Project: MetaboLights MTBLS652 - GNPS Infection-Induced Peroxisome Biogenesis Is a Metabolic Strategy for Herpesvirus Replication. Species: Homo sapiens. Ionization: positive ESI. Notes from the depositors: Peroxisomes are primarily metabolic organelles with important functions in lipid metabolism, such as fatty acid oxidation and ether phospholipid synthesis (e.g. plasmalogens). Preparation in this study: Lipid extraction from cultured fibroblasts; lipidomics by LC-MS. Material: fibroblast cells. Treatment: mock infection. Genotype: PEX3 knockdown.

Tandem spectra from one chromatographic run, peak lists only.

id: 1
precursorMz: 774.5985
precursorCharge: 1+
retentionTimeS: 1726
mz_array: [731.1797,633.3369,339.2049,338.2954,756.0013,436.2532,414.1380]
intensity_array: [999,144,141,87,60,54,45]

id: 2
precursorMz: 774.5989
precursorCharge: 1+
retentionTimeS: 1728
mz_array: [731.1480,339.0855,633.3756,436.0630,632.2648,338.1355,731.6667,631.3448,414.2820]
intensity_array: [999,197,143,94,77,67,66,50,43]

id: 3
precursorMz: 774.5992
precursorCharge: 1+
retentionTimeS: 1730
mz_array: [731.1463,339.1989,436.0726,633.3103,338.1713,632.2059,463.0891,632.7671,414.2179]
intensity_array: [999,208,116,114,109,55,46,43,41]

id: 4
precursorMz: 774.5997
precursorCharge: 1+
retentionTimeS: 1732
mz_array: [731.1447,339.1307,633.1602,436.0934,756.3737,338.2480,731.6993,490.2391,632.1605]
intensity_array: [999,241,133,104,92,74,61,44,41]

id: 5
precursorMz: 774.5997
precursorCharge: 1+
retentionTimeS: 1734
mz_array: [731.2000,339.1212,338.1725,436.2511,632.3506,633.3566,756.2765,730.5368,463.1309,414.1688]
intensity_array: [999,239,135,101,84,83,64,46,44,42]

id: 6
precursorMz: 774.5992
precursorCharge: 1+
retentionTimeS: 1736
mz_array: [731.2055,339.1144,436.0543,633.3394,756.1729,338.1284,730.6737,463.1242,414.2473,631.5039]
intensity_array: [999,304,146,126,88,81,65,59,49,48]

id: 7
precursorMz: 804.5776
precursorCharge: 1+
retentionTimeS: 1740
mz_array: [619.2829,364.0982,441.1751,390.1019,444.2931,418.1011,786.1730]
intensity_array: [999,168,112,53,48,42,42]

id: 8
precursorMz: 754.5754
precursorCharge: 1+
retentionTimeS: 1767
mz_array: [613.2047,390.0981,364.0899,392.1035,393.1729,391.1046,736.2581,365.2206,394.2398,416.1268]
intensity_array: [999,293,235,129,124,116,85,65,61,41]

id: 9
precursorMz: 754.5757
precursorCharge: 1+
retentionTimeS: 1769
mz_array: [613.1917,390.1009,364.1224,392.1855,391.2439,393.1871,736.3070,394.2511,365.1462,416.1271]
intensity_array: [999,307,298,141,104,98,94,69,62,53]

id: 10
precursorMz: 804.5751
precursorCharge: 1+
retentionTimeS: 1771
mz_array: [619.3002,392.1287,446.1637,786.3076,413.1171]
intensity_array: [999,204,162,53,50]

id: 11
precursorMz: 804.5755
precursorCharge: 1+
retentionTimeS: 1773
mz_array: [619.2776,392.0999,446.1448,413.1094,786.1850,444.1959,294.2961]
intensity_array: [999,295,223,80,74,66,62]

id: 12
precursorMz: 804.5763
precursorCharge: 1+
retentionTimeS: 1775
mz_array: [619.2933,392.1391,446.1970,413.1084,786.1999,294.1379,444.2397]
intensity_array: [999,452,206,125,110,72,50]

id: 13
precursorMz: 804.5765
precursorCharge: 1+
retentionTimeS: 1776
mz_array: [392.1442,619.2912,446.2041,413.1260,786.2462,294.3038,444.1978,390.2442]
intensity_array: [999,841,256,227,142,125,56,53]

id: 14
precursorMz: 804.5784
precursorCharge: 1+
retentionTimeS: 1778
mz_array: [392.1234,619.2882,413.1134,446.1243,786.3290,294.1650]
intensity_array: [999,828,270,234,148,145]

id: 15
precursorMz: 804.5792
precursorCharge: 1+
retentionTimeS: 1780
mz_array: [392.1521,619.2569,413.1084,786.3194,294.2845,446.2036]
intensity_array: [999,527,292,189,161,136]

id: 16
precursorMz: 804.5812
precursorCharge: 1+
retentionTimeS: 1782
mz_array: [392.1048,619.2346,413.1192,294.2735,786.2883,446.2416]
intensity_array: [999,499,212,166,158,128]

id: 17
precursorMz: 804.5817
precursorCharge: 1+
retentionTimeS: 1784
mz_array: [392.1138,786.4594,413.2195,619.2891,294.2100,446.1317,448.4546,745.4212]
intensity_array: [999,270,231,221,176,84,60,43]

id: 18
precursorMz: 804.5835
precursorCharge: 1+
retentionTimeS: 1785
mz_array: [392.1222,413.1489,619.3301,786.2151,294.2597,446.1219]
intensity_array: [999,363,306,175,120,106]

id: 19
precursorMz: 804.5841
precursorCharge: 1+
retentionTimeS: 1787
mz_array: [392.1931,413.2160,786.5026,619.4530,446.2752,444.3019,548.6986,650.6145]
intensity_array: [999,298,164,102,70,47,44,40]

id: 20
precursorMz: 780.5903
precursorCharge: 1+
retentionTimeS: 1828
mz_array: [390.1302,364.1790,292.2483,391.0412,762.3008]
intensity_array: [999,211,107,80,45]

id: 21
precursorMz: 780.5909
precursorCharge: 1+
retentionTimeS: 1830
mz_array: [390.2462,391.2600,364.3120,762.3825,418.0080,389.0348,294.2941,421.3070,676.2744,392.3618]
intensity_array: [999,475,233,136,97,66,59,50,49,47]

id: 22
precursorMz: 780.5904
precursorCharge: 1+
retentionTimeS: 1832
mz_array: [390.0549,391.2645,364.2129,394.3492,418.0493,320.2007]
intensity_array: [999,185,140,52,41,41]

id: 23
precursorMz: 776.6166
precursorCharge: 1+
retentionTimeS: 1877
mz_array: [506.3733,524.2205,759.0711,492.0457,733.0140,478.1306,538.4267,479.2807,607.6293,464.1204]
intensity_array: [999,705,516,396,294,219,201,168,123,103]

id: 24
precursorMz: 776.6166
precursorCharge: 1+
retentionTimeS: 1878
mz_array: [492.2661,635.1440,524.2451,733.3710,634.5471,506.3922,478.1121,633.5405,531.4451,550.6951]
intensity_array: [999,892,575,390,385,299,288,285,180,166]

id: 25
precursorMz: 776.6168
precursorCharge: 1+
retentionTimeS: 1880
mz_array: [733.3290,524.0718,635.4052,634.3875,478.2364,492.2097,392.3676,506.1697,716.4143,591.2813]
intensity_array: [999,914,735,590,492,489,466,336,297,211]

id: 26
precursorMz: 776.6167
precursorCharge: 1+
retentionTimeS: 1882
mz_array: [733.2648,492.3846,634.6242,524.1127,635.4902,633.5831,590.9914,538.3622,740.7972,392.3335]
intensity_array: [999,971,613,515,497,334,310,244,234,224]

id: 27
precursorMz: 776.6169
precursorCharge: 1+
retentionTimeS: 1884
mz_array: [635.0355,492.1724,733.3356,758.3925,524.1492,591.4594,634.3021,753.9834,392.3023,635.5725]
intensity_array: [999,736,691,657,590,509,370,314,302,270]

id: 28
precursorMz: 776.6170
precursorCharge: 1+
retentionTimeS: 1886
mz_array: [733.2348,635.2256,634.2629,524.0912,392.0225,492.1653,758.3678,591.5817,506.6065,633.3370]
intensity_array: [999,628,438,399,347,306,252,245,158,133]

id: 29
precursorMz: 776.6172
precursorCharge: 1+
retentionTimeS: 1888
mz_array: [634.4045,635.3287,492.3339,591.2601,524.1005,733.3320,633.3226,506.0998,392.2775,294.1003]
intensity_array: [999,682,602,423,416,334,291,251,219,192]

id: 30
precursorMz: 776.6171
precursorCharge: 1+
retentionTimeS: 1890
mz_array: [733.3007,635.3574,634.4979,492.2393,524.1621,633.7397,591.3322,392.1902,506.3530,633.1791]
intensity_array: [999,897,780,653,632,468,417,402,393,318]

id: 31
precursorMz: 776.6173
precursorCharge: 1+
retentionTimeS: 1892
mz_array: [733.3612,635.2264,591.2756,634.3305,524.0370,492.3648,633.4455,632.4839,506.2131,520.0441]
intensity_array: [999,721,582,553,498,297,200,140,122,95]

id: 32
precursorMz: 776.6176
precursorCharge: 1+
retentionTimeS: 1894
mz_array: [733.1685,635.2657,492.1847,524.1641,634.3378,478.1751,590.9305,633.4624,758.4148,392.2997]
intensity_array: [999,924,856,716,701,565,502,493,470,469]

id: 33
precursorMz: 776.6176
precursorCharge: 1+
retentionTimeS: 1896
mz_array: [733.3104,635.4057,634.4545,492.3018,524.2955,506.0948,633.2925,591.6157,538.3692,392.2679]
intensity_array: [999,478,449,361,221,153,136,134,128,117]

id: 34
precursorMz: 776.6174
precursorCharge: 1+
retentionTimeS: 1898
mz_array: [733.2037,634.3269,392.1540,524.0899,591.0897,506.4873,635.1899,758.1331,593.7103,478.3808]
intensity_array: [999,176,146,133,133,112,101,90,85,80]

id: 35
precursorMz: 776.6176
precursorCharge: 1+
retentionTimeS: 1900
mz_array: [733.2571,634.5201,635.3530,392.2006,524.0914,506.3708,591.1543,758.3570,478.4387,633.4442]
intensity_array: [999,309,228,175,158,129,119,114,100,91]

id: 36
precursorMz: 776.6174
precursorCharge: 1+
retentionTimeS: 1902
mz_array: [733.2444,635.4604,634.4880,492.2093,524.3721,591.3322,633.5284,506.2379,538.0682,758.5688]
intensity_array: [999,452,210,196,163,145,95,94,83,53]

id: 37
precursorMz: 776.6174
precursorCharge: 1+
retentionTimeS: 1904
mz_array: [733.2122,635.4497,492.1465,634.4057,591.3744,392.0184,757.8393,633.5308,506.3502,524.2296]
intensity_array: [999,202,168,165,159,144,110,99,86,73]

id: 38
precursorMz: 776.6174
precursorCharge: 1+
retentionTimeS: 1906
mz_array: [733.1716,635.3705,591.4940,634.5624,506.3202,633.2343,524.2016,392.2599,733.7587,492.2122]
intensity_array: [999,308,167,156,128,121,115,90,90,86]

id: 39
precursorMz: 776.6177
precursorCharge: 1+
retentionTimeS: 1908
mz_array: [733.2870,635.3826,634.4279,524.1857,392.2630,414.2420,492.2952,591.3958,758.3475,732.6227]
intensity_array: [999,395,253,154,144,112,105,105,97,74]

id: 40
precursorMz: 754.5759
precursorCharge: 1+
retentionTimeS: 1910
mz_array: [392.1566,363.1057,294.2011,736.2366]
intensity_array: [999,176,119,90]

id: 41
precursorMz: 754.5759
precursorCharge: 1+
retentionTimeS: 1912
mz_array: [392.1275,363.1311,294.1868,736.2621]
intensity_array: [999,162,107,91]

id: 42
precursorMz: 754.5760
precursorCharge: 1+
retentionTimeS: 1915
mz_array: [392.1457,363.1009,294.2047,736.2568]
intensity_array: [999,159,118,87]

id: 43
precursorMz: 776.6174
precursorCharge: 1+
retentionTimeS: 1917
mz_array: [733.3373,635.3090,391.9819,633.0744,634.4759,524.1672,732.4429,591.2496,414.2125,463.0588]
intensity_array: [999,286,126,115,96,92,72,68,53,46]

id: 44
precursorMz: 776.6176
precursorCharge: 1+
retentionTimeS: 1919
mz_array: [733.3270,635.3502,633.4316,634.2987,392.2165,524.1464,591.4132,732.5957,758.3027,538.4191]
intensity_array: [999,444,203,202,141,137,135,121,117,112]

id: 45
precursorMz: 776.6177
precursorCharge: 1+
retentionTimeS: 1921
mz_array: [733.3008,635.2661,524.3231,492.2877,758.9462,414.1442,465.3089,758.2076,633.5807,392.3293]
intensity_array: [999,321,138,105,81,67,59,58,51,51]

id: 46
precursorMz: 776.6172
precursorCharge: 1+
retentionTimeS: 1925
mz_array: [733.2349,635.3846,758.4705,634.6919,392.1550,730.5336,591.2420,633.8103,524.2303,492.2963]
intensity_array: [999,310,151,148,96,80,72,60,59,55]

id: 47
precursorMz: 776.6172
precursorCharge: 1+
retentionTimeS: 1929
mz_array: [733.2755,635.2295,591.2482,634.5812,652.2913,464.0014,392.2235,732.5022]
intensity_array: [999,330,151,139,62,57,49,44]

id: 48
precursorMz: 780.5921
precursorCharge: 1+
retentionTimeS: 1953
mz_array: [392.1226,389.1033,294.1911,762.2672,420.1602]
intensity_array: [999,276,150,109,68]

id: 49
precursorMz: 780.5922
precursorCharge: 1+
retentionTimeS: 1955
mz_array: [392.1551,389.1346,294.2062,762.3214,420.1280]
intensity_array: [999,280,129,82,79]

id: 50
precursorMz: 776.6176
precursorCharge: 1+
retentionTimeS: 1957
mz_array: [733.3145,635.7399,652.5690,758.2960,635.0925,591.5164,590.9799,716.2680,524.3936,745.2048]
intensity_array: [999,488,477,406,390,304,300,218,216,204]

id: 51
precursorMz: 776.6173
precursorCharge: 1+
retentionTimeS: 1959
mz_array: [635.3682,591.4711,733.2817,652.5349,392.0965,313.0265,758.7416,744.1954,492.2415,634.3380]
intensity_array: [999,836,687,629,538,300,278,236,202,202]

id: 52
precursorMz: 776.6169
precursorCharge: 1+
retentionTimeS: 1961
mz_array: [635.1896,733.2397,392.2589,652.4019,758.2632,478.2742,591.4073,691.1481,538.0700,746.5288]
intensity_array: [999,980,596,508,469,457,442,417,349,262]

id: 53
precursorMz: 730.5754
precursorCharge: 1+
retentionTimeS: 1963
mz_array: [364.0976,392.0873,418.1445,367.1000,712.2350,339.0677,266.1516,294.1363,313.1313]
intensity_array: [999,824,438,263,171,157,107,102,62]

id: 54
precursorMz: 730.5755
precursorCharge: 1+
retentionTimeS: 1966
mz_array: [392.1551,364.1250,418.1078,367.1686,712.2892,339.0977,294.1890,266.1806,313.0907]
intensity_array: [999,950,471,250,221,198,124,122,55]

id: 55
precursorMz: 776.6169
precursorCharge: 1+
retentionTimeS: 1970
mz_array: [635.2401,733.2501,758.1517,652.4612,758.6919,591.0021,561.6821,633.4929,591.5115,392.2277]
intensity_array: [999,929,865,588,520,473,425,332,317,298]

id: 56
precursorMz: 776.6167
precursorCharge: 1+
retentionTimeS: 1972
mz_array: [758.2881,591.4391,652.6180,733.2407,635.3240,713.5723,732.5211,392.0497,747.3433,590.9084]
intensity_array: [999,995,891,873,765,536,464,391,288,253]

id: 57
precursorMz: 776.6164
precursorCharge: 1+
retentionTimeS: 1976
mz_array: [733.2907,591.3041,758.2552,652.3307,635.1700,392.1774,758.8377,635.7389,341.2307,502.5883]
intensity_array: [999,634,448,379,315,306,231,213,191,147]

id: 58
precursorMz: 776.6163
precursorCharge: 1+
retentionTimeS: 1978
mz_array: [733.4766,652.4418,758.2197,591.4855,428.9178,579.3779,385.3382,268.8432,759.8682,341.1630]
intensity_array: [999,850,847,572,330,280,274,261,252,220]

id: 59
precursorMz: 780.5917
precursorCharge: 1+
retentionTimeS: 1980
mz_array: [420.1194,392.1214,322.2223,389.1145,361.1296,762.2969,294.2928]
intensity_array: [999,436,130,128,110,105,68]

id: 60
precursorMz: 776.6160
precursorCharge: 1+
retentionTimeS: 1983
mz_array: [733.3510,652.5210,591.2786,758.0983,341.1281,524.0673,661.6602,538.4202,612.4196,635.2043]
intensity_array: [999,492,489,281,272,260,220,214,213,197]

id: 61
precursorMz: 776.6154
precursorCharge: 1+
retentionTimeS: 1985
mz_array: [733.3458,392.2320,635.2322,591.1683,729.8731,758.3683,755.1122,599.3713,619.3229,557.7002]
intensity_array: [999,802,771,473,419,337,309,300,296,220]

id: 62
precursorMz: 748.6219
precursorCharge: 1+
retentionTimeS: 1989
mz_array: [607.2672,730.3375,705.4556,606.3599,630.0326,729.7324,510.1052,416.7355,568.3331,726.3792]
intensity_array: [999,449,391,289,273,245,158,122,112,88]

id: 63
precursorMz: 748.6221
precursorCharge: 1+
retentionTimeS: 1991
mz_array: [607.3881,606.3979,730.2460,510.2120,730.8690,356.7910,490.8148,729.3876,364.0878,605.5106]
intensity_array: [999,653,486,256,252,146,130,129,126,125]

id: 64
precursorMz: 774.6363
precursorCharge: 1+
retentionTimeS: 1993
mz_array: [633.4622,731.3630,755.8901,756.5434,632.8651,656.1784,765.0345,326.9002,510.4457,632.3287]
intensity_array: [999,980,288,122,106,99,77,77,74,72]

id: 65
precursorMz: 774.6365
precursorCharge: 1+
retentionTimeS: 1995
mz_array: [731.4155,633.4082,756.7573,756.1501,710.2999,632.2219,631.5956,755.2881,510.3389,686.4153]
intensity_array: [999,997,514,232,161,149,140,112,107,107]

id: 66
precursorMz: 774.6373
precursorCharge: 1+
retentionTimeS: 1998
mz_array: [731.2619,633.2820,756.1141,732.1454,504.1451,510.2960,755.3803,727.8069,532.7420,632.3479]
intensity_array: [999,687,197,166,126,125,122,81,80,79]

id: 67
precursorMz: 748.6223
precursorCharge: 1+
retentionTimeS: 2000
mz_array: [606.2642,606.9694,510.3567,630.4297,730.6254,647.8521,729.9407,647.1585,364.1301,605.5506]
intensity_array: [999,533,353,277,269,238,177,162,137,121]

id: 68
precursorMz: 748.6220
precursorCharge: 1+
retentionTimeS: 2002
mz_array: [606.3968,607.3916,510.2090,730.5644,647.8566,647.0840,565.1872,430.3983,649.3616,605.5247]
intensity_array: [999,398,233,164,124,88,83,81,78,68]

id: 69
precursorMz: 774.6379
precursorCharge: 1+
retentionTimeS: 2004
mz_array: [731.2581,633.2985,632.3470,510.5007,427.2361,504.2154,755.3345,730.2850,732.4764,653.3704]
intensity_array: [999,468,243,223,199,158,144,129,115,109]

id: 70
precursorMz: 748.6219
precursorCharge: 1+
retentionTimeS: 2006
mz_array: [606.2978,510.1398,648.0037,607.3240,730.1694,630.2830,705.4496,605.5149,646.0843,357.0672]
intensity_array: [999,395,361,309,296,264,192,187,114,113]

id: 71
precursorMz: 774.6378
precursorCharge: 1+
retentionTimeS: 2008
mz_array: [731.2757,633.2014,632.3945,510.3290,633.7173,504.3907,631.5058,728.0637,609.2253,756.4094]
intensity_array: [999,704,557,441,219,154,140,136,133,125]

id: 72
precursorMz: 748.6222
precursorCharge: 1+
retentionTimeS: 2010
mz_array: [606.3058,510.2986,607.3633,630.2007,648.1775,647.6306,478.1564,430.0614,729.8895,629.4393]
intensity_array: [999,373,256,207,181,138,71,70,69,67]

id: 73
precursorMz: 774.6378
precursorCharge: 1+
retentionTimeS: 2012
mz_array: [731.3414,632.2940,510.1593,633.5088,756.2633,505.8896,728.5295,632.9999,762.5059,656.3998]
intensity_array: [999,484,275,194,173,128,125,112,110,99]

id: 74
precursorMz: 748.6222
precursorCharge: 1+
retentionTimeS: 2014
mz_array: [606.3164,607.2682,648.0572,630.3238,730.5787,510.4009,729.9890,629.2335,478.2328,568.1682]
intensity_array: [999,525,524,451,434,367,287,129,88,83]

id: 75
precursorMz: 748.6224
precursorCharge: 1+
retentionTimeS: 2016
mz_array: [606.3198,510.2780,648.0754,607.3377,730.2317,605.2662,730.8212,630.4537,646.5057,430.1018]
intensity_array: [999,354,266,205,153,140,119,118,87,55]

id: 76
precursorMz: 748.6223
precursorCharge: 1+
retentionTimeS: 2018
mz_array: [606.2128,648.0992,607.2852,630.2986,510.3465,730.4026,565.5062,478.2031,731.0178,479.2923]
intensity_array: [999,911,665,508,485,361,178,138,137,131]

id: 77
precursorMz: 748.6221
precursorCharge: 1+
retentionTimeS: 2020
mz_array: [606.3401,607.3764,510.2645,630.2244,478.2946,647.6867,730.5009,647.0381,729.6959,430.2718]
intensity_array: [999,431,391,344,300,210,193,157,134,91]

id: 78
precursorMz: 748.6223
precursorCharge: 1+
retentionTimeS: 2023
mz_array: [606.3881,730.4039,510.3842,630.5877,607.4760,647.4904,648.2065,629.3394,433.0352,478.2531]
intensity_array: [999,765,681,343,336,255,230,223,164,163]

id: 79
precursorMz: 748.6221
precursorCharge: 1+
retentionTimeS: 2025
mz_array: [606.3993,648.0049,630.2777,510.2712,730.0513,607.4088,730.7662,647.0255,628.3575,705.2175]
intensity_array: [999,772,551,503,361,277,188,182,170,128]

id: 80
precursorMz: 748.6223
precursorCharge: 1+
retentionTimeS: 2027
mz_array: [606.4468,648.1680,630.3414,607.4388,730.5437,510.4749,730.0406,477.9752,509.8955,647.1482]
intensity_array: [999,465,445,321,276,218,191,174,171,170]

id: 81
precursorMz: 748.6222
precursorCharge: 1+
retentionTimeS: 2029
mz_array: [606.4063,607.4119,647.9525,730.3726,510.3860,432.7787,630.2487,605.6872,701.8436,492.4087]
intensity_array: [999,834,752,553,429,282,258,238,163,161]

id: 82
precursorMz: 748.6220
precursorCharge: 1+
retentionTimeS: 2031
mz_array: [606.2456,730.6708,607.2487,648.0044,510.2164,478.2159,630.3072,629.6351,647.2541,430.7918]
intensity_array: [999,893,770,640,500,367,307,281,259,217]

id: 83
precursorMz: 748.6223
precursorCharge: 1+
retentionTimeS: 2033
mz_array: [607.2518,730.7313,606.3265,510.2434,630.4749,647.3387,730.0778,648.0582,629.1534,646.4814]
intensity_array: [999,993,825,702,695,565,439,387,347,179]

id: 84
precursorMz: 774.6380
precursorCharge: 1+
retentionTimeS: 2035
mz_array: [633.4528,731.3934,632.3467,510.0422,674.4837,756.7368,628.2404,676.0058,732.6996,504.2187]
intensity_array: [999,869,740,382,294,293,236,175,171,169]

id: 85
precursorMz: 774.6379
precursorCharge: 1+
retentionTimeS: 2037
mz_array: [510.3051,633.1535,632.3793,756.6173,390.1836,645.6556,700.8952,619.4156,727.9755,730.6579]
intensity_array: [999,939,636,475,444,408,374,340,312,298]

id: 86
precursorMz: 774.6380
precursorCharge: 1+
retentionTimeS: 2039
mz_array: [633.3165,731.4015,510.2131,756.3823,591.4440,632.0472,390.2107,504.1878,755.3099,663.7855]
intensity_array: [999,946,912,857,439,404,284,281,281,218]

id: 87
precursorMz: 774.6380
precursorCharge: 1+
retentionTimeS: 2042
mz_array: [510.3086,633.3626,731.4223,370.9681,622.1689,492.5381,390.1608,504.2548,756.8246,674.2972]
intensity_array: [999,944,770,345,305,300,250,217,214,206]

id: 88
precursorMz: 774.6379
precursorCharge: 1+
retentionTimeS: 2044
mz_array: [633.3044,731.5398,755.2469,756.3975,632.4373,510.3435,631.9249,518.1750,325.3256,605.3412]
intensity_array: [999,784,707,635,489,370,315,280,220,207]

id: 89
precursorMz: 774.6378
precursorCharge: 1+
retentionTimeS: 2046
mz_array: [633.1558,510.3309,756.5641,731.5102,715.0221,696.6295,757.4021,591.4869,370.8428,755.4923]
intensity_array: [999,653,622,442,364,332,300,286,256,228]

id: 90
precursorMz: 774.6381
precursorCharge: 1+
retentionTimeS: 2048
mz_array: [633.2880,731.3140,756.0873,756.9217,754.9116,627.0623,510.2044,369.2077,710.9062,655.5868]
intensity_array: [999,632,561,425,348,343,330,324,250,232]

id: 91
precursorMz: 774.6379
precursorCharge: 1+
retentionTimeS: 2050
mz_array: [633.3821,731.4468,510.4047,591.3279,628.2556,600.3633,728.0914,675.7825,447.1407,757.2796]
intensity_array: [999,887,475,349,271,242,206,204,196,195]

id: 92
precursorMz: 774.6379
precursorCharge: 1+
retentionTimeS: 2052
mz_array: [633.4534,731.1318,504.3644,510.2385,390.2575,757.4152,756.4888,589.2833,627.1298,294.8157]
intensity_array: [999,931,268,226,223,211,210,198,160,142]

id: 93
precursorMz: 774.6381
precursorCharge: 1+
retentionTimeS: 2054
mz_array: [633.1866,728.1088,738.9113,370.9913,655.8385,756.3185,656.9636,369.3351,510.3363,591.0844]
intensity_array: [999,644,387,369,350,261,239,225,203,200]

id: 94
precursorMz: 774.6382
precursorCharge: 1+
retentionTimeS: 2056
mz_array: [731.3508,390.1161,633.3004,756.0367,689.1220,715.4196,756.9526,650.8355,510.3796,710.2957]
intensity_array: [999,438,433,335,331,328,278,220,205,184]

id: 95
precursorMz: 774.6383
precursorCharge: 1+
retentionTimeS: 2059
mz_array: [633.4432,756.0249,757.3848,657.1553,602.1705,758.0353,711.1982,631.2422,294.8404,732.8765]
intensity_array: [999,501,450,283,243,240,239,227,194,176]

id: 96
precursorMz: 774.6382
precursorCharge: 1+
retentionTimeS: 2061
mz_array: [633.3361,731.4510,390.4250,670.0722,371.1182,519.2906,666.4196,369.4080,730.2883,755.9460]
intensity_array: [999,586,319,230,201,185,176,174,174,156]

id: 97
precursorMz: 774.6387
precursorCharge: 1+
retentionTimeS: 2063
mz_array: [633.5020,731.4301,504.5390,255.0866,390.1669,757.2066,756.4954,755.1210,586.5493,565.2834]
intensity_array: [999,908,411,314,308,298,224,170,159,153]

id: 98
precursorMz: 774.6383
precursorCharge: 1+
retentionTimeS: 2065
mz_array: [633.4699,756.4383,756.9735,390.0803,643.2501,656.5438,354.9551,730.9995,731.5415,569.4648]
intensity_array: [999,446,185,146,146,142,128,127,122,98]

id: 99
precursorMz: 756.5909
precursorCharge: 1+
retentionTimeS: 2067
mz_array: [392.1279,420.1089,365.2573,364.0520,418.1094,390.1527,294.2582,738.2860,337.1277,322.2883]
intensity_array: [999,557,210,200,159,151,147,143,93,41]

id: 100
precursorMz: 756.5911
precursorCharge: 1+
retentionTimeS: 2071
mz_array: [392.1365,420.1816,365.2874,738.3226,364.1052,294.3007,390.2603,418.1984,337.1325,322.2349]
intensity_array: [999,737,214,191,135,116,92,91,82,63]

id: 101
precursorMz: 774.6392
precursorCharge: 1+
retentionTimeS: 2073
mz_array: [633.4619,757.0637,728.2250,505.9885,717.5088,444.9489,715.2447,532.6140,756.3816,732.1983]
intensity_array: [999,284,251,212,195,192,186,131,120,115]

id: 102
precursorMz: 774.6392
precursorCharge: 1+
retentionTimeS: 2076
mz_array: [633.3267,738.0220,486.2865,390.1291,746.0339,731.2565,512.3262,727.7733,756.5523,764.9578]
intensity_array: [999,196,176,176,166,163,153,135,128,85]

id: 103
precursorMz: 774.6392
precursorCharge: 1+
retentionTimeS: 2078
mz_array: [633.2788,756.3478,631.5515,757.3441,569.9554,619.7963,612.1209,625.0432,358.8676,729.4607]
intensity_array: [999,307,300,208,121,104,77,75,74,71]

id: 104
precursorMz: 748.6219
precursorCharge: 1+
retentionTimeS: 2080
mz_array: [607.3830,730.5704,682.0659,729.8751,631.2444,659.9424,686.1502,416.8977,430.8903,320.7097]
intensity_array: [999,861,208,186,180,138,138,132,101,99]

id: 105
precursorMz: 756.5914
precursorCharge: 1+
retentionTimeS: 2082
mz_array: [392.1601,420.1605,365.1557,738.3723,364.1044,294.2994,390.1965,418.2696,337.1552,322.2494]
intensity_array: [999,979,223,196,164,159,108,97,92,80]

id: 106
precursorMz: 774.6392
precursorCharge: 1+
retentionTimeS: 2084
mz_array: [633.2811,371.2298,297.0574,731.6230,592.3047,385.2846,508.3702,370.0000]
intensity_array: [999,231,164,108,72,65,60,40]

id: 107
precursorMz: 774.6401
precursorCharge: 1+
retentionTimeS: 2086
mz_array: [633.3494,755.7844,368.9069,443.8399,683.9475,599.6068,731.6165,632.4492,757.2037,756.5812]
intensity_array: [999,354,143,129,103,87,83,67,58,52]

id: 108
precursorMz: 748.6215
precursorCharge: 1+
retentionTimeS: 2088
mz_array: [730.3433,607.1740,714.6347,649.4011,739.1781,355.0459,364.1132,431.7306,731.2308,729.4752]
intensity_array: [999,323,183,174,160,160,141,141,135,124]

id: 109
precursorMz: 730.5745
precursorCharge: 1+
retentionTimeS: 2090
mz_array: [392.1367,712.4905,339.1539,420.1970,294.2698]
intensity_array: [999,189,147,124,78]

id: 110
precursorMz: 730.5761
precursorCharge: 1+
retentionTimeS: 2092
mz_array: [392.1217,339.2495,294.3344,712.2254,420.0989,389.9081,712.7795]
intensity_array: [999,205,150,130,94,47,44]

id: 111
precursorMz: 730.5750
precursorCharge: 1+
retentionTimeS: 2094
mz_array: [392.1470,339.1371,294.2080,712.3539,420.2761,390.3070,430.2697]
intensity_array: [999,173,125,125,99,55,44]

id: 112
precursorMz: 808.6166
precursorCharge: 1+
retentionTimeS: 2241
mz_array: [420.1533,389.1821,446.2379,392.1687,322.3231,790.5364,417.1808]
intensity_array: [999,255,209,146,124,75,51]

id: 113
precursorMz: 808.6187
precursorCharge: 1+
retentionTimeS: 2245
mz_array: [420.1145,389.1727,446.1119,322.2624,392.2711,790.1101]
intensity_array: [999,247,223,205,200,97]

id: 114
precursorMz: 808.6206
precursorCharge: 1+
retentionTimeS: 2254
mz_array: [420.1331,389.1345,322.2153,790.3104,392.1091,446.1398]
intensity_array: [999,272,148,121,95,80]

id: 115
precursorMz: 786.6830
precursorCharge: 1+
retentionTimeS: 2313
mz_array: [624.2391,768.3312,645.3700,447.3049,624.7966,446.3038,448.0989]
intensity_array: [999,151,106,91,84,46,41]

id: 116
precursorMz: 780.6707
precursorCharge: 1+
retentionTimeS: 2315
mz_array: [264.1476,600.2332,618.4047,737.2128,250.1351,602.4131,762.3064,588.0486,763.0678]
intensity_array: [999,588,272,245,201,180,160,52,49]

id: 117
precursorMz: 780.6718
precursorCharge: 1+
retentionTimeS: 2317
mz_array: [264.1389,600.1812,250.2003,737.2036,602.4209,618.3937,354.3853,680.9715,761.3712]
intensity_array: [999,692,352,264,238,235,91,58,42]

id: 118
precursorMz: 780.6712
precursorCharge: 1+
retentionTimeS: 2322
mz_array: [264.1833,600.2321,250.1578,737.4073,617.9958,618.5164,762.9389,415.3149,602.4377,662.8359]
intensity_array: [999,534,237,131,93,85,69,66,65,42]
